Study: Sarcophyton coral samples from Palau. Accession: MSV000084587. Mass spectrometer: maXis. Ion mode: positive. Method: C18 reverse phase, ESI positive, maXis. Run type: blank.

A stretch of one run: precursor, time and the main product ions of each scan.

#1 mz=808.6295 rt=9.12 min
'145.0727','5'|'184.0508','100'|'185.0538','12'|'196.0519','77'|'197.0525','5'|'294.2995','5'|'307.2873','7'|'383.3575','6'|'392.2802','10'|'393.2900','5'|'415.3143','47'|'416.3145','14'|'665.5848','8'|'667.6048','18'|'668.6094','8'|'806.5983','6'|'806.6710','6'|'808.6237','22'

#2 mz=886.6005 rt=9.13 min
'104.0751','11'|'146.9542','11'|'184.0505','23'|'321.3046','7'|'322.3026','8'|'510.3931','9'|'635.5424','10'|'683.5907','7'|'687.4752','9'|'701.6130','21'|'702.6068','11'|'759.5344','74'|'760.5417','35'|'761.5341','8'|'818.6087','100'|'819.6094','46'|'820.6188','8'|'884.7001','8'

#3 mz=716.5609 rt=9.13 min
'85.0639','3'|'86.0610','2'|'95.0532','3'|'121.0719','3'|'184.0508','100'|'185.0533','6'|'233.2093','3'|'251.2197','4'|'307.2870','4'|'321.3073','2'|'325.2612','27'|'326.2673','4'|'392.2877','7'|'393.2875','2'|'575.5248','3'|'577.5511','12'|'578.5593','6'|'716.5567','5'

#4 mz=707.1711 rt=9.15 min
'149.1065','2'|'182.0373','1'|'223.0426','2'|'281.0323','2'|'282.0301','1'|'285.2271','1'|'299.0484','3'|'300.0500','2'|'311.2534','1'|'355.0573','3'|'356.0585','3'|'357.0616','2'|'373.0924','1'|'430.0793','1'|'431.0796','2'|'704.5916','2'|'705.5791','2'|'707.1716','100'

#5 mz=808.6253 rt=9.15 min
'98.0650','8'|'121.0728','6'|'135.0894','5'|'184.0500','100'|'185.0525','5'|'196.0521','83'|'197.0490','8'|'294.3040','4'|'307.2894','7'|'392.2834','12'|'393.2883','5'|'415.3137','55'|'416.3196','17'|'665.5885','4'|'667.6008','25'|'668.6074','9'|'806.7016','6'|'808.6299','11'

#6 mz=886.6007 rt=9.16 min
'104.0741','16'|'146.9538','13'|'184.0499','27'|'321.3041','15'|'322.3092','11'|'482.3560','14'|'492.3758','10'|'635.5349','18'|'636.5421','10'|'701.6083','18'|'702.6150','15'|'759.5309','89'|'760.5335','38'|'761.5446','9'|'818.6116','100'|'819.6087','44'|'820.6061','17'|'884.6953','11'

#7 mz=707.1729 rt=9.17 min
'147.9873','2'|'167.0293','2'|'175.1203','2'|'182.0333','2'|'223.0463','2'|'225.0355','3'|'284.7949','2'|'301.0482','3'|'313.2651','2'|'355.0606','4'|'356.0555','2'|'357.0529','3'|'362.0121','2'|'430.1003','3'|'431.0812','3'|'704.5849','8'|'705.5619','2'|'707.1733','100'

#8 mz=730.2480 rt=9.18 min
'135.0870','5'|'184.0499','68'|'251.2211','8'|'321.3036','100'|'322.3033','25'|'325.2623','48'|'326.2653','13'|'337.2596','6'|'340.2798','6'|'383.3581','21'|'384.3616','7'|'428.3683','7'|'587.5421','6'|'589.5547','14'|'726.5811','5'|'727.5916','6'|'727.9691','11'|'728.5937','14'

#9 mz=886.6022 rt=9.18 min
'104.0746','21'|'146.9551','15'|'184.0494','26'|'207.9788','17'|'321.3043','25'|'433.3248','11'|'482.3549','18'|'492.3817','10'|'635.5337','18'|'687.4863','10'|'701.6059','16'|'759.5320','82'|'760.5389','38'|'761.5374','13'|'818.6081','100'|'819.6093','59'|'820.6111','15'|'884.7043','13'

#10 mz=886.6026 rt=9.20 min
'104.0744','27'|'146.9546','8'|'184.0484','15'|'321.3065','8'|'322.3080','8'|'482.3574','13'|'510.3894','15'|'613.5556','8'|'635.5398','21'|'683.5939','11'|'701.6093','23'|'702.6183','8'|'759.5336','78'|'760.5410','34'|'761.5281','8'|'818.6075','100'|'819.6111','53'|'820.6211','13'

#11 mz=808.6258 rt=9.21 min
'98.0635','6'|'128.1135','4'|'184.0508','100'|'185.0543','5'|'196.0522','68'|'197.0528','7'|'294.3018','6'|'307.2918','9'|'392.2829','17'|'393.2883','5'|'415.3126','60'|'416.3186','14'|'417.3143','5'|'667.5997','26'|'668.6091','11'|'759.5295','4'|'806.6999','8'|'808.6181','12'

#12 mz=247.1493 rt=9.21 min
'107.0300','6'|'124.0568','100'|'148.0601','37'|'149.0680','5'|'165.0877','13'|'186.0408','6'|'189.0882','6'
